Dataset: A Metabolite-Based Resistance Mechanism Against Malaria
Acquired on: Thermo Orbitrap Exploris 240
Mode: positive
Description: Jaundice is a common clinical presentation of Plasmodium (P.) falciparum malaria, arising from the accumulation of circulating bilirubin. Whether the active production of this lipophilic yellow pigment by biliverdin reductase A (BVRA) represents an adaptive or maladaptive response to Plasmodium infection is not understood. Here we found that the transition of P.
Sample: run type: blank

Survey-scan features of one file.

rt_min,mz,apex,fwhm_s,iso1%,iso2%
4.58,210.1105,1.4e4,29,-,-
4.58,127.0724,9.7e3,17,-,-
4.58,412.2897,9.5e3,14,-,-
4.58,296.2062,9.4e3,14,-,-
4.59,615.4859,1.1e4,102,-,-
4.59,383.3301,1.0e4,6,-,-
4.61,179.1175,1.4e4,76,-,-
4.63,485.3577,1.8e4,20,-,-
4.66,126.1022,1.0e5,4,-,-
4.66,86.0791,9.5e4,4,-,-
4.66,113.0707,8.2e4,4,-,-
4.66,103.0863,8.0e4,4,-,-
4.66,140.0816,7.1e4,7,-,-
4.66,99.0550,6.3e4,4,-,-
4.66,112.0867,5.1e4,6,-,-
4.66,87.0550,4.0e4,7,-,-
4.66,122.0710,3.8e4,6,-,-
4.66,68.0493,3.4e4,6,-,-
4.66,163.0975,3.4e4,7,-,-
4.66,86.0836,2.4e4,7,-,-
4.66,130.0972,1.9e4,9,-,-
4.66,109.0755,1.6e4,14,-,-
4.66,149.0819,1.4e4,5,-,-
4.66,117.0656,1.3e4,13,-,-
4.66,264.0023,1.2e4,21,-,-
4.66,177.1126,1.1e4,9,-,-
4.66,197.1029,1.0e4,9,-,-
4.66,225.1957,1.0e4,8,-,-
4.67,546.3732,1.1e4,49,-,-
4.67,157.1696,9.9e3,39,-,-
4.67,144.1380,9.6e3,11,-,-
4.69,201.1594,1.1e4,9,-,-
4.70,258.1695,9.8e3,16,-,-
4.72,332.3179,1.6e4,43,-,-
4.72,162.1121,1.5e4,23,-,-
4.72,229.2715,1.2e4,121,-,-
4.72,296.1699,1.1e4,31,-,-
4.72,568.3859,1.0e4,9,-,-
4.72,284.3306,9.6e3,8,-,-
4.72,187.9822,9.4e3,27,-,-
4.73,172.1146,1.8e4,14,-,-
4.73,225.1593,1.2e4,33,-,-
4.73,183.1124,1.2e4,44,-,-
4.75,161.1281,1.2e4,16,-,-
4.75,310.2300,1.1e4,17,-,-
4.76,172.1097,5.5e4,17,-,-
4.76,172.1122,3.0e4,17,-,-
4.76,332.3434,1.8e4,40,-,-
4.76,832.2386,1.1e4,39,-,-
4.78,172.1004,2.7e4,18,-,-
4.79,387.2960,1.1e4,28,-,-
4.79,342.2115,1.0e4,10,-,-
4.81,172.1011,4.5e4,15,-,-
4.81,315.0576,1.4e4,21,-,-
4.81,126.0547,1.1e4,25,-,-
4.81,91.0056,1.1e4,10,-,-
4.81,187.9839,9.6e3,6,-,-
4.83,196.1440,1.2e4,21,-,-
4.83,327.2008,1.1e4,15,-,-
4.83,183.0777,1.1e4,18,-,-
4.83,306.0267,1.0e4,18,-,-
4.84,155.1064,2.0e4,119,-,-
4.84,399.2497,1.4e4,42,-,-
4.84,286.9821,1.3e4,13,-,-
4.84,227.1750,1.3e4,208,-,-
4.84,433.2829,1.2e4,279,-,-
4.84,207.1587,1.1e4,22,-,-
4.84,256.2267,1.1e4,136,-,-
4.84,426.2690,1.0e4,18,-,-
4.84,314.2168,1.0e4,24,-,-
4.84,236.1641,9.8e3,28,-,-
4.86,155.0796,3.6e4,17,-,-
4.86,274.0312,3.2e4,19,-,-
4.86,276.0265,1.5e4,18,-,-
4.86,401.1199,1.2e4,11,-,-
4.86,400.1223,1.1e4,7,-,-
4.86,209.2008,1.1e4,140,-,-
4.87,194.1172,1.1e5,7,-,-
4.87,707.4897,9.2e4,56,-,-
4.87,81.0445,7.0e4,5,-,-
4.87,131.0813,6.2e4,4,-,-
4.87,113.0706,4.7e4,5,-,-
4.87,216.0698,2.0e4,19,-,-
4.87,421.1064,1.8e4,16,-,-
4.87,403.2907,1.7e4,21,-,-
4.87,137.0690,1.7e4,15,-,-
4.87,156.0765,1.6e4,5,-,-
4.87,195.1852,1.3e4,505,-,-
4.87,437.0803,1.3e4,17,-,-
4.87,270.1543,1.2e4,172,-,-
4.87,709.4958,1.2e4,54,-,-
4.87,389.3197,9.9e3,9,-,-
4.87,157.1332,9.5e3,8,-,-
4.89,173.1031,2.5e4,17,-,-
4.89,333.2994,1.3e4,5,-,-
4.89,422.1042,1.2e4,5,-,-
4.89,304.1749,1.1e4,162,-,-
4.89,127.0724,1.0e4,33,-,-
4.89,213.1594,9.5e3,141,-,-
4.90,125.0973,2.6e4,14,-,-
